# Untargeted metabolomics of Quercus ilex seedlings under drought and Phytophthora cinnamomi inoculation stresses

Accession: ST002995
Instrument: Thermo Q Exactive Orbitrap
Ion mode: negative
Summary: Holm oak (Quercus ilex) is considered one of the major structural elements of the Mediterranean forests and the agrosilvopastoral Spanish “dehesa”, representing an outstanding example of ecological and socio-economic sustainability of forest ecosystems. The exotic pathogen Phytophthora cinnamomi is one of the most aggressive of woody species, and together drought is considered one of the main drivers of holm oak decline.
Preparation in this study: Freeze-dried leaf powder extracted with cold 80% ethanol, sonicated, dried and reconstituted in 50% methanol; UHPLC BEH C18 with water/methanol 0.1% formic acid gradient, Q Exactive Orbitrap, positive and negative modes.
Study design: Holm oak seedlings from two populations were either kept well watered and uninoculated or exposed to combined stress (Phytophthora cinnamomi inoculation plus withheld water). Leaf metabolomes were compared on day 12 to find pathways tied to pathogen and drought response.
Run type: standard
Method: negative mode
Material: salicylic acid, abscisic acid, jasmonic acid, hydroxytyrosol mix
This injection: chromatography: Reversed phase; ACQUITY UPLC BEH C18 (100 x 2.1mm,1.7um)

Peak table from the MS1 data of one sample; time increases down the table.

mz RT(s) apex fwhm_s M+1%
192.8901 817 8.4e4 6 -
239.8601 818 1.9e5 25 -
315.8356 819 2.7e5 44 -
291.8664 819 2.5e5 52 -
177.0556 819 2.3e5 49 -
238.8633 819 1.1e5 17 -
362.8867 819 1.1e5 5 -
505.7384 819 1.0e5 9 -
562.7206 819 8.6e4 6 -
373.8015 819 8.1e4 11 -
96.9664 819 9.3e5 14 -
345.8248 819 4.2e5 43 -
112.4195 819 3.9e5 6 -
683.7284 819 1.1e5 10 -
123.0450 819 8.6e4 6 -
356.8325 819 8.3e4 5 -
97.9594 821 1.5e5 40 -
188.9074 821 1.1e5 8 -
161.9256 821 1.1e5 16 -
237.9074 821 1.1e5 39 -
382.7959 821 8.6e4 7 -
175.0610 821 8.5e4 5 -
247.8485 822 7.8e5 41 -
204.8927 822 2.5e5 43 -
190.8883 822 2.0e5 43 -
158.8930 822 1.9e5 30 -
349.8244 822 1.5e5 42 -
321.8288 822 1.4e5 39 -
256.8639 822 1.1e5 41 -
253.0928 822 1.0e5 24 -
241.8830 823 1.0e6 48 -
367.8066 823 1.9e5 41 -
239.8871 823 1.4e5 12 -
112.9589 823 1.2e5 13 -
316.8271 823 1.2e5 13 -
118.0297 823 9.9e4 38 -
307.8561 823 8.6e4 7 -
356.8239 824 1.1e5 7 -
267.8165 824 1.0e5 31 -
411.8332 824 9.8e4 11 -
148.9187 824 8.4e4 15 -
98.9558 824 9.5e5 47 -
213.8876 824 2.0e5 40 -
309.8701 824 1.5e5 30 -
103.9202 824 1.0e5 22 -
169.9072 824 9.5e4 25 -
135.0298 824 8.7e4 7 -
219.9514 824 8.3e4 3 -
109.0293 825 1.2e6 3 -
244.8616 825 1.0e5 16 -
96.9655 826 5.1e5 5 -
462.7624 826 1.2e5 34 -
97.0010 827 1.3e5 48 -
160.9124 827 1.2e5 38 -
286.9085 827 1.1e5 21 -
293.8713 827 1.1e5 31 -
194.9277 828 4.4e5 26 -
97.4240 828 1.7e5 8 -
284.9069 828 1.0e5 16 -
109.0293 828 1.3e6 11 -
314.8957 828 6.7e5 54 -
98.9642 828 2.2e5 43 -
247.9230 828 1.2e5 12 -
299.8504 828 9.2e4 8 -
128.9595 828 9.2e4 9 -
117.0555 829 9.2e4 30 -
293.8542 830 3.6e5 34 -
294.8629 830 1.2e5 29 -
193.0504 830 8.7e4 9 -
371.1348 830 8.4e4 7 -
80.9747 830 8.1e4 49 -
336.8774 831 2.4e5 53 -
96.9749 832 2.6e5 10 -
176.9074 832 1.5e5 54 -
211.9657 832 9.5e4 35 -
196.8852 833 4.5e5 41 -
254.8844 833 1.3e5 39 -
140.9764 833 8.5e4 6 -
296.8198 834 1.2e5 42 -
112.8188 835 2.4e5 26 -
683.7279 835 9.2e4 46 -
283.9130 835 8.4e4 9 -
113.0250 836 6.8e5 7 -
113.5579 836 3.7e5 8 -
320.8253 836 1.0e5 14 -
343.8369 836 9.8e4 13 -
259.0220 836 9.7e4 8 -
316.8445 836 8.7e4 6 -
181.9471 836 8.6e4 14 -
389.7986 836 8.2e4 4 -
112.4191 838 4.4e5 6 -
192.8902 838 9.0e4 21 -
309.8560 838 8.2e4 21 -
362.8867 838 8.9e4 8 -
240.0804 838 8.6e4 11 -
255.8774 838 8.2e4 12 -
96.9726 839 8.3e5 21 -
118.9266 840 4.0e5 25 -
113.0002 841 1.3e5 8 -
165.0403 842 8.4e4 6 -
